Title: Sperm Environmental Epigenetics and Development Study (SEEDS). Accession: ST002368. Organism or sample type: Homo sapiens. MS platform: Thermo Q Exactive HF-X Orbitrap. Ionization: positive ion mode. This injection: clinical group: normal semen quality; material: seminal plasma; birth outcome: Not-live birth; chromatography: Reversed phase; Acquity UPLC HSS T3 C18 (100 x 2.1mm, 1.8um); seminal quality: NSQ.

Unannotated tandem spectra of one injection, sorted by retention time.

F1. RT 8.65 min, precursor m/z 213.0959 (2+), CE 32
88.0758,13; 93.0702,9; 159.0132,9; 159.0763,9; 168.0804,47; 168.9751,9; 174.0804,11; 177.0846,25; 181.0875,11; 183.9117,16; 185.0484,8; 186.0802,56; 186.5823,9; 195.0852,100; 195.5872,21; 198.9864,32; 204.0908,90; 204.5930,23.

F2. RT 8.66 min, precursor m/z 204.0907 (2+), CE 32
84.0447,34; 84.9591,20; 85.0286,22; 113.1149,21; 126.0553,100; 129.1385,21; 130.1413,32; 134.0594,23; 138.0555,17; 143.9720,24; 144.0653,18; 158.1179,23; 175.9609,34; 186.0775,30; 187.9779,18; 189.9750,53; 190.9966,55; 195.0849,31.

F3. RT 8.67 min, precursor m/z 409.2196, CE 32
391.2081,3; 409.2197,100.

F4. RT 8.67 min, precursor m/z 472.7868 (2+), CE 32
74.0602,5; 84.0807,9; 86.0965,22; 101.0709,10; 129.1024,43; 142.1231,7; 143.1180,4; 187.1442,100; 188.1471,7; 215.1391,31; 242.1865,11; 243.1345,8; 344.1815,4; 375.2241,7; 488.3066,5; 583.3815,6; 730.4354,15; 731.4365,4.

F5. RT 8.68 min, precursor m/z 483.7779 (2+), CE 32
74.0600,10; 84.0447,10; 86.0967,26; 101.0710,11; 110.0713,11; 129.1019,13; 148.0603,11; 152.0567,18; 182.0446,15; 187.1443,100; 200.0557,14; 201.1240,19; 215.1392,18; 465.2680,23; 483.7786,94; 623.3736,12; 752.4200,39; 753.4170,11.

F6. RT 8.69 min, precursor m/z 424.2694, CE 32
96.0451,13; 142.0506,31; 223.0726,6; 242.8774,6; 263.2032,6; 360.2522,16; 378.2578,6; 389.1674,15; 392.2448,11; 406.2606,20; 407.1742,14; 424.2726,100.

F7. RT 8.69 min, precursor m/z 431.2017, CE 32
61.0673,22; 176.9149,20; 413.1940,100; 431.1974,90.

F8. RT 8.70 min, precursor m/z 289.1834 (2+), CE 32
85.0286,58; 86.0318,19; 87.0555,26; 99.0079,13; 210.1385,17; 217.1222,38; 218.6518,40; 219.1504,16; 227.6567,100; 228.1584,26; 230.1468,21; 231.1393,12; 236.6626,17; 250.6597,20; 271.1693,29; 417.3087,19; 418.3023,12; 463.3168,24.

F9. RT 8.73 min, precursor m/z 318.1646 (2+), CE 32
61.3993,3; 76.5248,4; 85.0272,5; 94.3539,3; 98.1640,4; 202.8700,5; 218.8658,8; 220.8819,6; 272.1931,4; 300.2040,34; 302.7912,5; 304.9336,9; 322.9489,6; 613.3405,100; 614.3398,29.

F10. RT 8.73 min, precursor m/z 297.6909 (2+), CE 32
73.0470,11; 84.0443,9; 130.0503,15; 209.1182,9; 213.1281,14; 225.0442,9; 253.8661,12; 265.0201,23; 266.0232,8; 266.9998,12; 279.1767,20; 281.0513,71; 282.0506,21; 283.0296,68; 283.9177,10; 284.0318,19; 300.0630,100; 419.3275,12.

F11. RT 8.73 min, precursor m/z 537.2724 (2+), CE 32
84.0446,29; 86.0964,38; 102.0554,17; 129.0666,10; 134.0455,36; 156.1026,11; 169.0602,8; 199.1828,8; 201.1236,100; 229.1180,53; 230.1223,9; 240.1007,12; 245.0773,19; 302.7976,10; 328.1886,36; 441.2716,17; 493.2739,11; 537.2791,41.

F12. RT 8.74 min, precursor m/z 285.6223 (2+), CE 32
52.1073,10; 54.2393,9; 55.8598,10; 84.9591,18; 85.0282,100; 107.0485,34; 130.9610,11; 162.1955,10; 165.0549,11; 238.8715,12; 242.9252,11; 256.8835,18; 267.6111,19; 271.2302,12.

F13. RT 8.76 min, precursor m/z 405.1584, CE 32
183.0326,10; 245.0497,13; 259.0613,10; 261.0806,37; 263.0044,9; 263.0634,25; 265.0776,12; 273.0804,14; 279.0905,50; 289.0744,36; 291.0916,21; 302.8091,11; 307.0849,55; 327.0937,9; 329.1057,15; 331.1197,9; 369.1384,17; 387.1499,100.

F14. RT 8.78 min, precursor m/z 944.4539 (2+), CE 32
136.0757,100; 173.1284,10; 216.0977,16; 221.0918,18; 269.1129,29; 350.1350,10; 355.1609,10; 710.3489,11; 744.8572,36; 745.3484,28; 753.8596,15; 754.3515,12; 801.3945,26; 801.8968,17; 810.4031,10; 891.9380,10; 944.4429,28; 1091.4917,11.

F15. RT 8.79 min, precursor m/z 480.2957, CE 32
72.0808,3; 84.0441,4; 86.0961,6; 110.0713,4; 201.1258,3; 222.1499,5; 302.7864,3; 364.2131,8; 434.2912,6; 444.2250,3; 462.2716,3; 480.2932,100.

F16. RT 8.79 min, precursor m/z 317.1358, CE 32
80.9485,3; 105.0710,4; 125.1225,3; 143.0846,5; 169.1019,4; 171.1149,4; 201.1257,4; 254.0765,3; 281.1886,5; 299.2016,20; 317.1356,100.

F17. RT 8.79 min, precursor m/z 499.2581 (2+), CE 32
81.0693,35; 84.0811,40; 86.0971,48; 102.0561,48; 130.0501,54; 167.0567,68; 174.0533,37; 178.5417,34; 202.0531,39; 311.4203,38; 361.7868,34; 370.1553,35; 434.2018,37; 445.2084,34; 481.2589,100; 489.7483,51; 490.2540,73; 673.3143,43.

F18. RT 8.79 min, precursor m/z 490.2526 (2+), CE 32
72.0808,26; 110.0713,28; 129.1023,67; 186.1258,19; 201.1238,42; 267.1022,19; 329.1453,17; 373.1984,100; 390.2258,44; 428.2787,61; 433.1999,39; 446.3053,20; 472.2636,88; 481.2447,55; 481.7479,23; 532.2693,23; 673.3101,46; 752.3619,26.

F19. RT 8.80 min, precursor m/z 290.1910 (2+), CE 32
87.0553,55; 99.0074,29; 205.6621,35; 211.1465,60; 214.6668,29; 218.8686,19; 219.6595,67; 220.1546,56; 227.1610,21; 228.6646,100; 229.1658,24; 233.6580,34; 237.6702,28; 242.6641,30; 251.6675,19; 419.3258,43; 420.3118,26; 465.3338,59.

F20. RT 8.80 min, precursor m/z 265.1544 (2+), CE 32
71.0860,10; 110.0719,28; 152.0785,9; 156.0778,11; 167.0911,12; 202.9850,19; 214.1213,10; 220.9946,22; 224.1427,13; 232.9973,13; 233.1469,41; 237.9077,10; 242.1535,30; 247.1448,13; 251.0087,14; 256.1484,100; 256.6484,30; 265.1542,98.

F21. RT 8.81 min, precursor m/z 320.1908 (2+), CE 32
51.2680,17; 83.1131,16; 108.0176,16; 110.0707,17; 138.6050,17; 146.0153,16; 183.9381,15; 203.8722,23; 216.1859,20; 216.6496,17; 221.8827,30; 236.0654,18; 274.1853,61; 274.6897,26; 297.1893,100; 297.6880,28; 320.1862,73; 355.3477,20.

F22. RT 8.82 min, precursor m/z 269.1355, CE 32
171.0806,79; 185.0966,36; 199.1128,49; 209.1307,49; 223.1488,51; 233.1307,42; 251.1409,100.

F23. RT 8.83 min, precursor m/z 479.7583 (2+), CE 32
72.0807,14; 84.0443,32; 86.0965,40; 101.0709,10; 102.0548,19; 130.0499,20; 148.0606,32; 185.1649,13; 201.1235,100; 213.1598,11; 229.1182,57; 241.0842,18; 258.1094,18; 259.0902,13; 328.1863,34; 352.1132,9; 397.1938,9; 441.2685,16.

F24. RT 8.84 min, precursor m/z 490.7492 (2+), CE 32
72.0809,10; 86.0965,21; 110.0711,10; 141.1022,6; 156.1024,9; 201.1236,100; 229.1183,32; 298.1013,7; 328.1862,10; 427.1409,8; 444.2849,7; 449.2724,8; 472.2618,8; 540.2277,14; 623.3375,6; 653.3101,23; 752.3788,42; 753.3718,9.

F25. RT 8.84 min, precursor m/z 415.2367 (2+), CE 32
72.0808,16; 84.0446,30; 86.0964,44; 102.0552,15; 130.0502,47; 141.1024,6; 147.0765,51; 156.1015,8; 185.1647,13; 199.1802,7; 201.1233,100; 213.1601,16; 229.1193,46; 241.0802,16; 258.1088,18; 276.1202,7; 328.1855,33; 441.2716,12.

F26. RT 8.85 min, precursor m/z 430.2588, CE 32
65.0759,7; 218.1176,20; 303.1853,15; 430.2618,100.

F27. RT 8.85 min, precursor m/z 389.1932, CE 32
371.1846,3; 389.1934,100.

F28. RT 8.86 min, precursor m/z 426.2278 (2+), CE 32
72.0809,8; 86.0968,22; 88.0397,4; 110.0721,4; 141.1027,8; 156.1037,7; 201.1235,100; 201.1634,6; 202.1267,5; 229.1186,18; 304.1595,8; 394.1161,4; 449.2708,6; 495.2780,9; 524.2675,12; 578.3167,4; 623.3365,40; 624.3403,8.

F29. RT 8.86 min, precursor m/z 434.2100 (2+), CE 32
63.1695,36; 70.4219,43; 84.0447,100; 102.0552,90; 225.1428,44; 239.6210,50; 282.6585,52; 289.6666,98; 328.0755,65; 347.1785,81; 354.1787,46; 358.0904,50; 370.1816,50; 411.6962,66; 819.4081,48.

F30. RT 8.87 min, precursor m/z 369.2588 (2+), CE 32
63.3780,34; 82.8776,38; 95.0856,40; 109.1001,41; 110.1257,39; 133.1003,43; 147.1175,80; 150.1404,39; 161.1331,100; 175.1503,42; 216.1146,37; 385.2933,41; 574.8243,39.
